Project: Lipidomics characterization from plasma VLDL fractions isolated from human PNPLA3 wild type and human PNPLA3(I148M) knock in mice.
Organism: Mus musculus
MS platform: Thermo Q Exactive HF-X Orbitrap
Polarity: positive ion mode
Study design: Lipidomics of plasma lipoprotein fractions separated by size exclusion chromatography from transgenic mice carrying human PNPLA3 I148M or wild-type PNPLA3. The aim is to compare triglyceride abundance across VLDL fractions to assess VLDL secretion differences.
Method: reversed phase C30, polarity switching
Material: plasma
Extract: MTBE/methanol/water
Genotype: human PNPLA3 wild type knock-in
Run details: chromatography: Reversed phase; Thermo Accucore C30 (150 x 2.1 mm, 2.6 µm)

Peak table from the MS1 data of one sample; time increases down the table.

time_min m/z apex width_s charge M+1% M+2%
12.17 476.3064 1.3e5 13 - - -
12.17 270.1558 1.2e5 31 - - -
12.19 814.7145 3.6e5 26 - - -
12.19 749.7239 2.5e5 14 - - -
12.19 800.7257 2.4e5 28 - - -
12.19 547.4001 1.8e5 7 - - -
12.19 359.1674 1.7e5 63 - - -
12.19 679.6352 1.3e5 9 - - -
12.19 295.2491 1.2e5 9 - - -
12.20 798.7199 4.1e5 29 - - -
12.20 755.6780 3.4e5 25 - - -
12.20 787.7090 2.4e5 20 - - -
12.20 255.2179 1.7e5 27 - - -
12.20 280.1760 1.5e5 286 - - -
12.20 222.1348 1.3e5 208 - - -
12.20 208.1331 1.2e5 16 - - -
12.22 201.6378 5.6e5 11 - - -
12.22 753.7195 5.0e5 23 - - -
12.22 201.6438 4.2e5 13 - - -
12.22 201.8887 3.0e5 12 - - -
12.22 227.1866 2.1e5 62 - - -
12.22 875.7566 1.8e5 5 - - -
12.22 213.1710 1.6e5 53 - - -
12.22 239.0801 1.4e5 118 - - -
12.23 755.5566 5.6e5 10 - - -
12.23 725.5567 3.8e5 9 1 60 -
12.23 293.1721 1.4e5 33 - - -
12.23 432.2378 1.2e5 10 - - -
12.24 806.6403 3.1e5 9 - - -
12.24 807.6619 2.4e5 5 - - -
12.24 201.8944 2.3e5 15 - - -
12.24 244.1404 1.7e5 18 - - -
12.24 227.1003 1.7e5 52 - - -
12.24 289.1623 1.6e5 5 - - -
12.24 776.6975 1.4e5 6 - - -
12.26 360.3236 3.7e5 8 - - -
12.26 268.1020 3.2e5 12 - - -
12.26 393.4220 2.9e5 5 - - -
12.26 998.2890 2.9e5 6 1 100 84
12.26 235.1300 2.4e5 289 - - -
12.26 839.7926 2.2e5 14 1 64 -
12.26 276.1067 2.2e5 30 - - -
12.26 375.3890 2.1e5 5 - - -
12.26 663.6402 2.1e5 29 - - -
12.26 211.1804 2.1e5 74 - - -
12.26 235.1550 2.0e5 144 - - -
12.26 226.1298 1.9e5 11 - - -
12.26 260.1354 1.8e5 18 - - -
12.26 210.1602 1.7e5 98 - - -
12.26 291.2533 1.6e5 23 - - -
12.26 240.1705 1.5e5 26 - - -
12.26 254.1609 1.5e5 7 - - -
12.26 204.1595 1.5e5 191 - - -
12.26 302.2335 1.4e5 32 - - -
12.26 392.2878 1.4e5 22 - - -
12.28 549.5360 4.9e5 46 1 53 -
12.28 706.5387 4.6e5 8 - - -
12.28 854.5668 4.2e5 5 1 61 -
12.28 684.6123 3.1e5 31 - - -
12.28 700.6364 3.1e5 28 - - -
12.28 546.4882 2.7e5 14 - - -
12.28 268.1396 2.5e5 16 - - -
12.28 533.5409 2.4e5 33 - - -
12.28 669.6209 2.3e5 21 - - -
12.28 855.7412 2.1e5 11 - - -
12.28 226.9514 2.1e5 72 - - -
12.28 239.1043 1.9e5 14 - - -
12.28 506.5129 1.8e5 35 - - -
12.28 674.6209 1.5e5 5 - - -
12.29 353.1544 5.2e5 11 - - -
12.29 283.0802 4.8e5 13 - - -
12.29 681.5791 4.8e5 11 1 41 -
12.29 251.1113 4.7e5 14 - - -
12.29 339.1387 4.4e5 12 - - -
12.29 265.0906 4.0e5 12 - - -
12.29 389.3024 3.8e5 4 - - -
12.29 720.6367 2.9e5 8 - - -
12.29 388.8004 2.5e5 9 - - -
12.29 563.5338 2.1e5 87 - - -
12.29 415.2113 2.0e5 41 - - -
12.29 815.7160 2.0e5 24 - - -
12.29 266.1473 1.9e5 22 - - -
12.29 557.5341 1.9e5 7 - - -
12.29 214.0498 1.6e5 6 - - -
12.29 345.1883 1.6e5 50 - - -
12.29 218.1081 1.2e5 7 - - -
12.30 556.5302 3.2e5 14 - - -
12.30 758.1224 3.1e5 4 - - -
12.30 725.6877 3.0e5 18 - - -
12.30 285.1669 2.8e5 73 - - -
12.30 219.1451 2.7e5 15 - - -
12.30 282.1171 2.4e5 12 - - -
12.30 290.2337 1.9e5 50 - - -
12.32 223.0699 3.5e5 12 - - -
12.32 275.1232 2.8e5 18 - - -
12.32 443.1828 2.5e5 12 - - -
12.32 241.0695 2.3e5 15 - - -
12.32 751.6323 2.1e5 16 - - -
12.32 266.1726 2.1e5 20 - - -
12.32 430.3638 2.1e5 20 - - -
12.32 1021.8513 2.0e5 10 - - -
12.32 237.1341 1.9e5 71 - - -
12.32 739.0178 1.9e5 6 - - -
12.32 311.1440 1.9e5 11 - - -
12.32 668.6656 1.9e5 21 - - -
12.32 207.0853 1.9e5 13 - - -
12.32 309.1304 1.6e5 54 - - -
12.32 287.1465 1.6e5 26 - - -
12.33 409.3130 5.4e5 9 - - -
12.33 395.3509 4.7e5 19 - - -
12.33 237.0958 4.6e5 13 - - -
12.33 279.1063 3.1e5 14 - - -
12.33 277.1406 2.5e5 14 - - -
12.33 297.1219 2.2e5 25 - - -
12.33 339.1774 2.2e5 63 - - -
12.33 203.1390 2.2e5 70 - - -
12.33 327.1776 1.8e5 131 - - -
12.33 221.1760 1.8e5 29 - - -
12.33 265.1272 1.6e5 10 - - -
12.33 296.1327 1.5e5 8 - - -
12.35 386.3781 3.7e5 7 - - -
12.35 281.1219 3.7e5 16 - - -
12.35 381.1492 3.7e5 12 - - -
12.35 721.6407 2.5e5 6 - - -
12.35 736.6353 2.5e5 6 - - -
12.35 423.3452 2.3e5 19 - - -
12.35 567.4917 2.3e5 26 - - -
12.35 367.1704 2.1e5 10 - - -
12.35 240.1082 1.9e5 11 - - -
12.35 323.1454 1.8e5 39 - - -
12.35 297.1670 1.7e5 194 - - -
12.35 279.1814 1.6e5 142 - - -
12.35 335.2552 1.5e5 12 - - -
12.35 455.3773 1.5e5 195 - - -
12.35 229.1044 1.4e5 5 - - -
12.36 346.3331 4.0e5 7 - - -
12.36 746.6973 2.7e5 6 - - -
12.36 535.5022 2.6e5 56 - - -
12.36 299.2579 2.5e5 6 - - -
12.36 240.1452 2.0e5 219 - - -
12.36 265.2386 1.9e5 42 - - -
12.36 337.1600 1.7e5 5 - - -
12.36 252.1447 1.6e5 276 - - -
12.38 741.5546 4.2e5 5 - - -
12.38 477.4783 4.0e5 27 - - -
12.38 786.5256 3.1e5 6 - - -
12.38 761.6877 2.6e5 17 - - -
12.38 551.2405 2.0e5 11 - - -
12.38 313.1981 2.0e5 67 - - -
12.38 309.2032 1.9e5 65 - - -
12.38 549.4817 1.6e5 59 - - -
12.38 203.1503 1.4e5 103 - - -
12.39 517.2564 3.1e5 15 - - -
12.39 763.5360 2.3e5 4 - - -
12.39 437.1930 1.6e5 11 - - -
12.39 295.2244 1.5e5 8 - - -
12.39 231.1198 1.5e5 35 - - -
12.39 217.1202 1.2e5 8 - - -
12.41 729.5913 3.4e5 13 1 50 -
12.41 272.1548 2.3e5 62 - - -
12.41 785.6883 2.3e5 18 - - -
12.41 445.3676 2.1e5 23 - - -
12.41 665.6013 2.1e5 27 - - -
12.41 344.1760 2.1e5 73 - - -
12.41 595.5235 1.5e5 16 - - -
12.41 839.7926 1.3e5 4 - - -
12.41 475.4628 1.3e5 9 - - -
12.41 392.2879 1.2e5 7 - - -
12.42 541.4510 1.5e5 45 - - -
12.42 266.1967 1.3e5 7 - - -
12.44 374.3029 2.3e5 57 - - -
12.44 478.4815 1.3e5 15 - - -
12.44 605.5981 1.1e5 5 - - -
12.48 279.1574 1.1e5 4 - - -
12.50 356.9093 1.1e5 5 - - -
12.51 268.1395 1.5e5 5 - - -
12.53 381.1494 1.4e5 23 - - -
12.53 858.5975 1.4e5 6 - - -
12.53 254.1609 1.3e5 21 - - -
12.54 430.3804 1.8e5 9 - - -
12.54 410.7617 1.7e5 10 - - -
12.54 353.9360 1.5e5 24 - - -
12.54 275.2775 1.4e5 19 - - -
12.54 353.1931 1.1e5 12 - - -
12.56 557.4458 1.6e5 19 - - -
12.56 431.3842 1.5e5 11 - - -
12.56 257.1359 1.5e5 39 - - -
12.56 231.1351 1.3e5 8 - - -
12.56 747.5658 1.3e5 8 - - -
12.57 790.5392 2.8e5 7 1 62 -
12.57 783.5053 2.5e5 6 - - -
12.57 351.3296 2.0e5 404 - - -
12.57 771.6944 1.8e5 6 - - -
12.57 425.2871 1.5e5 23 - - -
12.57 761.6740 1.5e5 21 - - -
12.57 297.2033 1.5e5 23 - - -
12.57 215.1754 1.5e5 19 - - -
12.57 233.1536 1.4e5 10 - - -
12.57 309.1304 1.3e5 15 - - -
12.57 264.1813 1.2e5 10 - - -
12.59 783.6580 2.8e5 7 - - -
12.59 293.1721 1.7e5 44 - - -
12.59 497.4244 1.6e5 29 - - -
12.59 240.1806 1.3e5 12 - - -
12.59 475.4623 1.2e5 7 - - -
12.59 339.0514 1.2e5 12 - - -
12.60 229.1659 2.1e5 70 - - -
12.60 201.1598 1.8e5 45 - - -
12.60 429.3189 1.3e5 6 - - -
12.60 293.1966 1.2e5 9 - - -
12.60 285.2980 1.2e5 18 - - -
12.60 212.1757 1.2e5 9 - - -
12.60 222.1347 1.2e5 6 - - -
12.62 432.2807 1.3e5 23 - - -
12.62 354.2851 1.1e5 5 - - -
12.63 210.1795 1.8e5 43 - - -
12.63 283.1875 1.4e5 10 - - -
12.63 257.1721 1.4e5 23 - - -
12.63 293.2088 1.2e5 12 - - -
12.64 204.1594 1.5e5 21 - - -
12.64 364.3053 1.4e5 19 - - -
12.66 830.5670 2.2e5 11 1 56 -
12.66 315.1224 1.6e5 44 - - -
12.67 350.2982 1.8e5 49 - - -
12.67 290.2337 1.3e5 11 - - -
12.67 331.0313 1.3e5 15 - - -
12.69 570.5475 1.6e5 6 - - -
12.70 255.0749 1.4e5 12 - - -
12.70 652.5700 1.3e5 13 - - -
12.70 496.3850 1.1e5 17 - - -
12.72 248.1241 1.3e5 21 - - -
12.72 339.2137 1.2e5 18 - - -
12.73 656.5251 1.9e5 6 - - -
12.73 457.2772 1.7e5 20 - - -
12.73 277.0693 1.5e5 11 - - -
12.73 265.1772 1.3e5 11 - - -
12.73 216.1593 1.2e5 6 - - -
12.75 820.5871 3.0e5 9 1 55 -
12.75 265.1657 1.9e5 178 - - -
12.75 319.2842 1.7e5 43 - - -
12.75 512.3011 1.7e5 9 - - -
12.75 231.1591 1.6e5 20 - - -
12.76 388.2541 1.8e5 53 - - -
12.76 420.3318 1.7e5 23 - - -
12.76 585.4770 1.6e5 34 - - -
12.76 679.6353 1.5e5 27 - - -
12.76 228.1167 1.3e5 14 - - -
12.76 339.0513 1.3e5 9 - - -
12.78 680.5780 3.2e5 14 - - -
12.78 453.3980 1.9e5 44 - - -
12.78 369.2976 1.8e5 42 - - -
12.78 916.5276 1.6e5 4 - - -
12.78 309.1670 1.2e5 9 - - -
12.79 651.5673 3.1e5 19 - - -
12.79 513.4196 1.9e5 254 - - -
12.79 452.3582 1.7e5 19 - - -
12.79 758.1795 1.5e5 9 - - -
12.79 629.5018 1.3e5 8 - - -
12.79 214.0498 1.3e5 19 - - -
12.81 814.7150 2.6e5 15 - - -
12.81 202.1381 2.0e5 120 - - -
12.81 769.6916 1.9e5 7 - - -
12.81 796.5265 1.8e5 8 - - -
12.81 265.2022 1.7e5 41 - - -
12.81 875.7566 1.7e5 28 - - -
12.81 338.2174 1.5e5 39 - - -
12.81 351.2137 1.3e5 6 - - -
12.81 270.1559 1.2e5 8 - - -
12.81 601.4720 1.2e5 27 - - -
12.82 790.6869 5.3e5 18 - - -
12.82 769.5608 3.9e5 6 2 78 -
12.82 730.6632 3.8e5 10 - - -
12.82 739.5739 3.5e5 17 - - -
12.82 398.7619 3.1e5 10 - - -
12.82 261.1313 2.5e5 59 - - -
12.82 785.6867 2.3e5 9 - - -
12.82 305.0290 2.1e5 30 - - -
12.82 329.1933 2.0e5 46 - - -
12.82 842.5229 2.0e5 6 - - -
12.82 848.5398 1.9e5 10 - - -
12.82 758.9487 1.9e5 6 - - -
12.82 244.1404 1.7e5 33 - - -
12.82 306.0312 1.6e5 46 - - -
12.82 753.7213 1.4e5 7 - - -
12.82 409.2549 1.3e5 17 - - -
12.82 295.1511 1.3e5 7 - - -
12.82 787.6889 1.3e5 6 - - -
12.84 705.5903 5.5e5 13 - - -
12.84 466.4047 2.7e5 40 - - -
12.84 212.1587 1.9e5 46 - - -
12.84 257.1607 1.7e5 98 - - -
12.84 645.4982 1.5e5 33 - - -
12.84 685.5893 1.4e5 11 - - -
12.84 266.1964 1.4e5 11 - - -
12.84 211.1692 1.2e5 5 - - -
12.84 591.5648 1.2e5 23 - - -
12.85 777.5502 2.9e5 19 - - -
12.85 725.6880 2.9e5 12 1 48 -
12.85 224.9339 2.2e5 8 - - -
12.85 330.0312 2.1e5 47 - - -
12.85 255.2178 1.9e5 43 - - -
12.85 213.1710 1.6e5 47 - - -
12.85 251.1253 1.4e5 17 - - -
12.85 258.1560 1.4e5 31 - - -
12.85 280.0967 1.4e5 28 - - -
12.86 244.1656 2.0e5 79 - - -
12.86 291.2536 1.7e5 17 - - -
12.86 475.4623 1.6e5 10 - - -
12.86 293.1969 1.3e5 9 - - -
12.86 281.1602 1.1e5 18 - - -
12.88 705.6387 3.9e5 49 - - -
12.88 318.3002 1.7e5 6 - - -
12.88 302.3052 1.6e5 40 - - -
12.88 231.1199 1.6e5 13 - - -
12.88 266.1474 1.3e5 13 - - -
12.89 339.2138 1.5e5 19 - - -
12.89 392.2876 1.4e5 18 - - -
12.91 776.5471 5.9e5 12 - - -
12.91 834.6061 3.4e5 8 1 57 -
12.91 709.5172 3.3e5 18 - - -
12.91 819.5534 2.6e5 17 - - -
12.91 288.9218 1.9e5 15 - - -
12.91 549.4819 1.5e5 10 - - -
12.91 294.2277 1.5e5 3 - - -
12.91 607.3918 1.4e5 12 - - -
12.92 733.5072 3.9e5 20 1 58 -
12.92 721.5080 3.9e5 22 1 50 -
12.92 792.5424 3.5e5 18 1 68 -
12.92 790.5804 2.9e5 16 - - -
12.92 725.5207 2.8e5 27 - - -
12.92 737.5098 2.5e5 16 - - -
12.92 778.5547 2.2e5 19 - - -
12.92 721.6210 1.9e5 23 - - -
12.92 765.5386 1.9e5 15 - - -
12.92 345.1884 1.6e5 48 - - -
12.92 279.1063 1.6e5 13 - - -
12.92 702.4135 1.5e5 16 - - -
12.92 421.3516 1.5e5 13 - - -
12.92 337.1982 1.3e5 4 - - -
12.92 546.2862 1.2e5 5 - - -
12.92 240.1528 1.1e5 19 - - -
12.94 833.5699 3.5e5 19 - - -
12.94 699.6399 2.1e5 19 - - -
12.94 283.2244 1.9e5 17 - - -
12.94 214.1801 1.7e5 41 - - -
12.94 308.2432 1.4e5 18 - - -
12.94 455.3774 1.4e5 8 - - -
12.94 1070.7556 1.3e5 8 - - -
12.94 799.4792 1.2e5 8 - - -
12.95 269.1719 2.7e5 359 - - -
12.95 722.5293 2.2e5 23 - - -
12.95 232.1544 1.6e5 49 - - -
12.95 512.3010 1.5e5 7 - - -
12.95 497.4244 1.3e5 13 - - -
12.95 226.0991 1.1e5 13 - - -
12.97 701.4102 3.3e5 21 - - -
12.97 393.3206 2.6e5 163 - - -
12.97 719.6498 1.8e5 11 - - -
12.97 248.1867 1.2e5 7 - - -
12.97 279.1573 1.2e5 12 - - -
12.97 629.5028 1.2e5 5 - - -
12.98 766.5387 4.5e5 8 1 48 -
12.98 246.2427 1.6e5 49 - - -
12.98 224.1501 1.4e5 16 - - -
12.98 585.4771 1.3e5 9 - - -
13.00 425.2872 1.5e5 14 - - -
13.00 366.1393 1.2e5 12 - - -
13.01 708.5115 4.6e5 18 - - -
13.01 736.5076 4.1e5 17 - - -
13.01 750.5257 1.7e5 16 - - -
13.01 233.1536 1.4e5 11 - - -
13.01 730.6828 1.4e5 6 - - -
13.01 287.1465 1.3e5 10 - - -
13.01 307.2488 1.3e5 11 - - -
13.01 228.1168 1.3e5 10 - - -
13.03 328.2538 2.5e5 47 - - -
13.03 415.2111 1.6e5 19 - - -
13.03 255.1450 1.3e5 17 - - -
13.03 595.5232 1.2e5 6 - - -
13.04 213.1096 2.6e5 19 - - -
13.04 202.1436 1.5e5 19 - - -
13.04 381.3402 1.4e5 5 - - -
13.06 820.5890 5.4e5 9 1 62 -
13.06 601.4721 1.5e5 5 - - -
13.07 268.1761 1.9e5 46 - - -
13.07 268.1397 1.7e5 34 - - -
13.07 430.3641 1.5e5 29 - - -
13.07 266.1728 1.3e5 13 - - -
13.10 638.6079 3.2e5 5 - - -
13.10 295.2491 1.4e5 29 - - -
13.10 210.1601 1.4e5 12 - - -
13.10 313.1168 1.3e5 9 - - -
13.10 283.1873 1.2e5 9 - - -
13.10 645.4986 1.2e5 7 - - -
13.12 760.6680 3.9e5 19 - - -
13.12 743.6773 3.0e5 16 - - -
13.12 228.1456 1.8e5 14 - - -
13.12 775.6938 1.7e5 11 - - -
13.12 275.2774 1.5e5 19 - - -
13.12 408.3319 1.5e5 6 - - -
